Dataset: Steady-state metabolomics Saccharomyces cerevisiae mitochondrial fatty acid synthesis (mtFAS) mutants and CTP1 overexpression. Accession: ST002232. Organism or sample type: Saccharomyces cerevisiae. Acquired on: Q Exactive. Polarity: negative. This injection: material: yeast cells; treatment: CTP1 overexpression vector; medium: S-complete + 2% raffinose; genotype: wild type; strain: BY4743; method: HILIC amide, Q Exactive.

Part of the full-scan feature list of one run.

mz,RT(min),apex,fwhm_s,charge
118.051,10.21,1.1e8,1,1
118.051,10.24,1.2e8,2,1
74.025,10.48,2.7e7,2,-
74.025,10.57,4.5e7,1,-
404.105,10.59,2.6e7,3,-
74.025,10.60,4.1e7,2,-
106.041,10.62,2.9e7,1,1
133.015,10.67,6.9e7,1,1
74.025,10.67,2.8e7,2,1
106.041,10.68,5.0e7,2,1
133.015,10.70,7.5e7,1,1
115.004,10.70,2.5e7,1,-
146.046,10.71,3.0e8,4,-
106.041,10.72,3.8e7,1,-
341.109,10.74,2.8e7,7,1
133.015,10.75,5.1e7,1,-
128.036,10.77,2.2e8,1,-
102.056,10.77,8.8e7,1,1
102.057,10.79,1.2e8,1,-
146.046,10.80,6.5e8,1,1
133.015,10.80,1.0e8,1,1
115.004,10.80,3.5e7,1,1
488.162,10.82,3.5e7,3,1
106.041,10.82,2.9e7,1,1
133.015,10.84,9.7e7,1,1
115.004,10.84,3.1e7,1,1
488.162,10.86,2.4e7,2,-
146.046,10.88,7.6e8,2,-
133.015,10.88,9.0e7,2,1
115.004,10.88,3.1e7,2,1
106.041,10.90,3.8e7,1,1
133.015,10.92,6.8e7,2,1
146.046,10.93,1.1e9,1,1
128.036,10.93,4.8e8,4,-
102.056,10.93,1.9e8,4,-
106.041,10.93,4.4e7,1,-
133.015,10.96,6.2e7,1,-
133.015,10.98,5.8e7,1,-
106.041,11.00,6.2e7,1,1
146.046,11.02,1.3e9,2,1
145.062,11.02,6.6e7,4,-
133.015,11.02,5.7e7,1,1
102.056,11.02,1.7e8,5,-
128.039,11.03,4.9e7,3,1
132.031,11.04,9.1e7,2,-
106.041,11.04,6.5e7,1,1
128.036,11.05,6.5e8,2,1
146.046,11.07,1.0e9,2,1
132.031,11.07,2.2e8,1,1
133.015,11.07,5.2e7,1,-
88.041,11.07,4.5e7,1,-
115.004,11.07,3.2e7,1,1
104.036,11.07,2.6e7,1,-
106.041,11.08,2.9e7,1,-
146.046,11.10,7.1e8,2,-
133.014,11.10,4.3e7,1,-
132.031,11.10,3.4e8,2,-
115.004,11.10,4.3e7,2,-
88.041,11.11,8.7e7,1,-
132.030,11.14,5.5e8,2,-
133.014,11.14,4.6e7,3,-
102.057,11.16,2.7e7,1,-
106.041,11.17,3.0e7,2,1
128.036,11.18,1.6e8,4,-
132.030,11.20,7.7e8,1,1
88.041,11.20,1.2e8,3,-
175.036,11.20,7.8e7,1,1
115.004,11.20,6.6e7,3,1
104.036,11.20,5.0e7,3,1
133.014,11.20,4.6e7,2,1
131.046,11.20,3.5e7,3,1
114.020,11.20,2.6e7,3,1
154.062,11.21,6.4e7,4,1
132.030,11.23,2.7e8,1,1
175.036,11.24,1.7e8,1,1
146.046,11.24,1.1e8,2,1
88.041,11.24,9.1e7,2,1
132.034,11.24,6.2e7,1,1
115.004,11.24,5.3e7,1,1
104.036,11.24,4.5e7,2,-
133.014,11.24,4.4e7,1,1
131.046,11.24,2.9e7,2,-
154.062,11.27,7.0e7,4,1
106.041,11.27,4.6e7,1,1
146.046,11.28,8.1e7,2,1
175.036,11.28,1.8e8,2,1
133.014,11.28,2.4e7,2,-
132.030,11.29,6.7e8,2,1
88.041,11.29,1.1e8,2,1
115.004,11.29,4.6e7,2,1
106.041,11.32,3.2e7,2,-
132.030,11.32,7.2e8,1,-
175.036,11.32,1.8e8,2,1
133.014,11.32,3.2e7,2,-
132.030,11.37,7.2e8,2,1
175.036,11.37,2.1e8,2,1
133.014,11.37,4.8e7,2,1
115.004,11.37,4.2e7,2,1
88.041,11.37,8.0e7,2,1
106.041,11.38,3.7e7,1,-
106.041,11.41,5.8e7,1,1
132.030,11.41,5.0e8,3,1
175.036,11.41,1.4e8,2,1
128.036,11.41,8.2e7,3,-
154.062,11.41,6.2e7,2,1
88.041,11.41,5.9e7,2,-
242.080,11.41,3.6e7,2,1
115.004,11.41,3.1e7,3,1
133.014,11.41,2.7e7,2,-
132.030,11.47,3.8e8,1,1
88.041,11.47,4.8e7,1,1
146.046,11.47,3.0e7,3,1
175.036,11.47,1.0e8,1,1
106.041,11.48,2.8e7,2,1
88.041,11.49,3.7e7,2,-
154.062,11.49,5.7e7,3,-
242.080,11.49,3.7e7,3,-
132.030,11.52,2.4e8,1,1
175.036,11.52,6.7e7,1,1
154.062,11.52,4.9e7,2,1
242.080,11.52,2.4e7,2,1
106.041,11.55,5.0e7,2,1
133.015,11.56,3.2e7,1,-
88.041,11.56,2.9e7,3,-
133.015,11.59,3.0e7,1,1
132.031,11.62,7.1e7,6,1
154.062,11.68,2.0e8,6,1
96.960,11.71,1.0e8,3,-
96.960,11.78,5.3e8,1,1
96.960,11.80,6.2e8,2,-
96.960,11.85,8.2e8,3,-
96.960,11.89,1.0e9,3,-
96.960,11.92,1.2e9,3,-
179.056,11.93,2.6e7,14,-
96.960,11.99,1.4e9,4,-
96.961,12.05,1.6e9,2,1
96.960,12.06,1.6e9,1,-
96.961,12.07,1.6e9,1,-
96.960,12.09,1.7e9,2,-
96.960,12.12,1.7e9,4,-
308.795,12.16,4.2e7,26,-
406.762,12.16,3.2e7,24,-
96.960,12.19,1.8e9,3,-
232.883,12.20,2.8e8,26,-
96.961,12.20,1.7e9,1,-
640.653,12.21,4.0e7,20,1
96.960,12.21,2.0e9,1,-
504.730,12.21,5.8e7,21,1
98.956,12.22,7.3e7,2,-
368.806,12.23,4.1e7,21,-
96.961,12.23,2.1e9,2,-
96.960,12.25,2.1e9,2,-
96.961,12.26,2.1e9,1,1
194.928,12.26,2.1e8,18,-
346.056,12.26,4.9e7,14,1
96.960,12.26,2.3e9,2,1
606.074,12.27,2.6e7,6,-
96.960,12.29,2.0e9,1,1
444.023,12.30,5.1e7,7,-
420.996,12.34,6.3e7,6,1
96.960,12.35,8.7e8,2,-
565.048,12.35,7.1e7,5,1
323.028,12.35,4.3e7,8,1
96.961,12.38,2.9e8,2,-
439.075,12.41,6.4e7,3,1
96.961,12.43,1.8e8,1,-
96.970,12.43,4.6e7,2,-
78.959,12.44,3.4e7,2,-
89.025,12.44,2.8e7,2,-
96.970,12.46,8.2e7,2,-
540.054,12.47,4.3e7,6,1
78.959,12.48,5.3e7,1,-
89.025,12.48,4.7e7,2,-
96.970,12.49,1.2e8,2,-
89.025,12.51,5.7e7,2,-
575.019,12.51,2.9e7,12,1
176.936,12.51,3.1e7,18,-
559.045,12.52,5.6e7,11,-
96.970,12.53,1.4e8,3,-
89.025,12.54,6.8e7,2,-
439.086,12.55,1.9e9,9,1
113.025,12.55,3.4e7,7,-
377.085,12.55,2.5e7,11,-
221.067,12.57,2.3e8,11,-
179.056,12.57,1.7e8,10,1
96.960,12.57,1.2e8,2,-
89.025,12.57,7.6e7,3,1
323.098,12.57,3.9e7,10,1
143.035,12.57,2.5e7,10,-
341.109,12.58,1.3e8,9,1
161.046,12.58,5.1e7,10,1
96.970,12.58,1.5e8,3,-
101.025,12.59,6.6e7,9,-
601.139,12.61,3.1e7,5,1
96.970,12.61,1.3e8,1,-
78.959,12.61,6.9e7,5,-
78.959,12.64,6.8e7,9,-
184.986,12.64,3.1e7,7,1
470.151,12.67,7.5e7,5,1
96.960,12.67,5.7e7,7,-
362.051,12.69,3.3e7,6,1
259.022,12.78,1.6e8,6,1
78.959,12.79,5.3e7,3,-
191.020,12.81,8.9e7,4,1
426.022,12.81,5.2e7,5,1
111.009,12.81,3.4e7,3,1
763.191,12.83,5.9e7,4,1
78.959,12.83,2.6e7,1,-
601.139,12.86,7.9e8,11,1
566.157,12.89,2.5e7,8,-
1007.332,12.90,1.4e8,8,1
503.162,12.91,3.7e9,9,1
563.183,12.91,3.0e8,9,1
549.167,12.93,2.4e8,9,1
539.138,12.93,5.3e7,9,1
425.080,12.95,7.7e7,8,1
338.989,12.99,1.4e8,7,-
96.970,13.00,2.5e7,3,-
96.970,13.04,3.3e7,2,-
221.060,13.05,3.9e7,7,1
78.959,13.06,2.7e7,3,-
96.970,13.07,3.4e7,1,-
128.036,13.07,3.2e7,77,-
191.020,13.08,3.9e7,18,1
96.970,13.08,3.2e7,1,-
78.959,13.08,2.5e7,1,-
96.970,13.10,3.0e7,12,-
78.959,13.10,2.5e7,6,-
96.960,13.13,3.2e7,21,-
664.231,13.93,3.8e7,8,1
469.204,15.34,4.7e7,14,1
173.105,15.42,2.8e8,11,1
131.083,15.42,1.9e8,12,-
145.098,15.47,1.1e9,6,1
146.102,15.47,6.0e7,12,-
145.098,15.51,8.9e8,2,-
191.020,15.77,3.3e7,3,1
